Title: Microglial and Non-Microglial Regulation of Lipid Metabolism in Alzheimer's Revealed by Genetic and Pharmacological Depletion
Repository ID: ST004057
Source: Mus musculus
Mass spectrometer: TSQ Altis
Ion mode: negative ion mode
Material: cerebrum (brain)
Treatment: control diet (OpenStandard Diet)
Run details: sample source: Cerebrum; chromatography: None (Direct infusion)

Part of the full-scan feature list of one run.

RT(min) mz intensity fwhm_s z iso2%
0.04 726.9 5.4e4 6 - -
0.04 650.1 1.9e4 4 - -
0.04 826.2 1.2e4 10 - -
0.05 660.4 2.1e4 9 - -
0.05 932.8 1.6e4 6 - -
0.07 698.3 3.0e4 4 - -
0.07 611.2 2.0e4 7 - -
0.08 702.3 3.2e4 10 - -
0.08 999.6 2.2e4 3 - -
0.08 623.8 1.9e4 4 - -
0.08 829.2 1.8e4 7 - -
0.08 977.1 1.6e4 8 - -
0.08 951.5 1.5e4 3 - -
0.09 809.0 3.0e4 4 - -
0.09 621.1 2.7e4 3 - -
0.09 944.7 2.5e4 6 - -
0.09 915.0 2.1e4 8 - -
0.09 622.2 1.9e4 5 - -
0.09 997.7 1.4e4 8 - -
0.09 938.1 1.3e4 4 - -
0.11 605.7 4.1e4 6 - -
0.11 827.5 3.2e4 6 - -
0.11 672.8 2.9e4 5 - -
0.11 637.3 2.6e4 6 - -
0.12 774.0 4.5e4 5 - -
0.12 655.6 3.4e4 10 - -
0.12 810.9 3.2e4 6 - -
0.12 923.9 3.2e4 5 - -
0.12 831.0 3.1e4 10 - -
0.12 648.6 3.1e4 3 - -
0.12 624.7 2.9e4 6 - -
0.12 633.1 2.7e4 9 - -
0.12 895.1 2.6e4 7 - -
0.12 907.1 1.8e4 5 - -
0.12 889.9 1.5e4 7 - -
0.13 936.5 3.4e4 6 - -
0.13 856.2 3.3e4 10 - -
0.13 979.5 3.2e4 8 - -
0.13 640.1 2.8e4 4 - -
0.13 675.6 2.1e4 5 - -
0.13 901.6 2.0e4 3 - -
0.13 912.6 1.7e4 4 - -
0.15 807.3 3.9e4 5 - -
0.15 760.8 3.2e4 7 - -
0.15 993.9 2.2e4 8 - -
0.15 620.1 2.2e4 4 - -
0.15 965.3 2.1e4 6 - -
0.16 916.6 4.3e4 7 - -
0.16 639.1 3.2e4 3 - -
0.16 627.0 3.2e4 6 - -
0.16 869.7 2.7e4 9 - -
0.16 622.6 1.6e4 7 - -
0.17 671.2 3.2e4 8 - -
0.17 707.8 2.9e4 6 - -
0.17 946.3 2.8e4 4 - -
0.17 939.2 2.5e4 8 - -
0.17 784.9 2.5e4 8 - -
0.19 747.1 3.9e4 6 - -
0.19 713.3 3.7e4 10 - -
0.19 771.7 3.5e4 11 - -
0.19 911.4 1.8e4 7 - -
0.19 973.2 1.8e4 7 - -
0.20 789.8 4.4e4 7 - -
0.20 724.0 4.0e4 14 - -
0.20 722.7 3.7e4 4 - -
0.20 901.3 3.4e4 2 - -
0.20 677.8 2.2e4 5 - -
0.20 912.1 2.1e4 8 - -
0.20 848.9 2.1e4 6 - -
0.20 704.3 1.9e4 8 - -
0.21 791.0 7.0e4 8 - -
0.21 849.8 4.5e4 9 - -
0.21 977.4 3.5e4 5 - -
0.21 737.2 3.1e4 9 - -
0.21 941.8 2.7e4 6 - -
0.21 695.6 2.3e4 7 - -
0.21 992.6 2.2e4 10 - -
0.21 872.1 2.2e4 6 - -
0.21 918.0 2.0e4 10 - -
0.23 658.0 4.7e4 8 - -
0.23 685.1 3.5e4 12 - -
0.23 866.1 3.3e4 4 1 -
0.23 607.2 2.8e4 10 - -
0.23 991.5 1.9e4 8 - -
0.23 930.0 1.7e4 7 - -
0.23 951.2 1.6e4 6 - -
0.24 669.3 5.0e4 4 - -
0.24 820.2 4.7e4 6 - -
0.24 937.5 3.9e4 21 - -
0.24 973.6 3.6e4 3 - -
0.24 664.3 3.5e4 10 - -
0.24 768.1 3.3e4 6 - -
0.24 614.0 3.0e4 6 - -
0.24 611.8 2.9e4 10 - -
0.24 996.5 2.8e4 7 - -
0.24 957.3 2.7e4 5 - -
0.24 899.0 2.7e4 6 - -
0.24 867.6 2.5e4 16 - -
0.24 981.4 2.5e4 7 - -
0.24 869.2 2.3e4 6 - -
0.24 989.2 1.8e4 9 - -
0.25 686.0 6.6e4 4 - -
0.25 692.5 5.0e4 9 - -
0.25 656.6 5.0e4 17 - -
0.25 738.8 4.4e4 6 - -
0.25 642.2 3.8e4 11 - -
0.25 637.5 3.6e4 6 - -
0.25 997.4 3.2e4 6 - -
0.25 894.1 3.1e4 4 - -
0.25 901.6 2.9e4 3 - -
0.25 893.2 2.3e4 10 - -
0.25 915.5 1.4e4 4 - -
0.27 680.5 6.7e4 8 - -
0.27 765.8 5.6e4 15 - -
0.27 741.2 4.7e4 13 - -
0.27 883.1 4.6e4 3 - -
0.27 756.0 4.5e4 8 - -
0.27 702.7 4.4e4 12 - -
0.27 753.4 4.3e4 8 - -
0.27 966.4 3.7e4 12 - -
0.27 648.3 3.5e4 12 - -
0.27 825.6 3.2e4 4 - -
0.27 936.9 3.2e4 26 - -
0.27 870.9 3.2e4 4 - -
0.27 636.7 3.0e4 10 - -
0.27 814.8 2.7e4 3 - -
0.28 670.2 5.8e4 8 - -
0.28 712.8 5.0e4 9 - -
0.28 739.4 5.0e4 5 - -
0.28 806.4 4.6e4 6 - -
0.28 603.5 4.1e4 6 - -
0.28 902.5 4.0e4 15 - -
0.28 813.1 3.6e4 10 - -
0.28 986.5 3.5e4 6 - -
0.28 949.4 3.1e4 3 - -
0.28 998.8 2.0e4 7 - -
0.29 678.6 7.5e4 6 - -
0.29 746.2 6.1e4 8 - -
0.29 659.8 6.1e4 6 - -
0.29 675.0 5.2e4 5 1 -
0.29 735.3 4.8e4 4 - -
0.29 734.6 4.7e4 11 - -
0.29 856.5 4.3e4 22 - -
0.29 623.9 4.2e4 3 - -
0.29 707.9 4.0e4 8 - -
0.29 946.8 3.9e4 3 - -
0.29 993.0 3.5e4 8 - -
0.29 925.5 3.5e4 32 - -
0.29 646.4 3.1e4 9 - -
0.29 980.9 2.4e4 5 - -
0.31 801.5 5.8e4 8 - -
0.31 671.9 5.8e4 22 - -
0.31 688.8 5.8e4 8 - -
0.31 720.0 5.7e4 12 - -
0.31 609.9 4.6e4 9 - -
0.31 691.8 4.3e4 7 - -
0.31 703.7 4.1e4 10 - -
0.31 601.9 4.1e4 6 - -
0.31 776.3 4.1e4 8 - -
0.31 715.2 3.8e4 11 - -
0.31 884.2 3.4e4 11 - -
0.31 999.4 3.2e4 11 - -
0.31 985.0 3.1e4 10 - -
0.31 931.2 3.0e4 5 - -
0.31 909.8 2.9e4 14 - -
0.31 908.5 2.8e4 15 - -
0.31 976.2 2.6e4 5 - -
0.32 711.4 7.7e4 16 - -
0.32 628.8 5.5e4 19 - -
0.32 959.3 5.0e4 7 - -
0.32 600.4 4.9e4 6 - -
0.32 739.8 4.8e4 7 - -
0.32 808.8 4.5e4 13 - -
0.32 879.6 3.8e4 5 - -
0.32 915.1 3.5e4 4 1 -
0.32 988.6 3.3e4 22 - -
0.32 983.5 3.3e4 23 - -
0.32 908.8 3.1e4 12 - -
0.32 875.2 2.9e4 6 - -
0.32 995.7 2.3e4 7 - -
0.33 737.6 7.3e4 12 - -
0.33 797.9 7.0e4 5 1 -
0.33 783.5 7.0e4 10 - -
0.33 851.3 6.0e4 12 1 -
0.33 621.8 5.6e4 14 - -
0.33 735.7 4.8e4 13 - -
0.33 987.2 4.7e4 9 - -
0.33 889.5 4.6e4 9 - -
0.33 958.6 4.3e4 7 1 -
0.33 773.0 4.3e4 8 - -
0.33 854.3 3.6e4 8 - -
0.33 964.3 3.6e4 10 - -
0.33 910.5 3.2e4 10 - -
0.33 948.8 3.0e4 20 - -
0.33 895.1 2.9e4 5 - -
0.33 950.4 2.7e4 9 - -
0.33 990.0 2.4e4 7 - -
0.35 687.7 8.4e4 6 - -
0.35 670.7 8.3e4 8 - -
0.35 648.8 6.3e4 16 - -
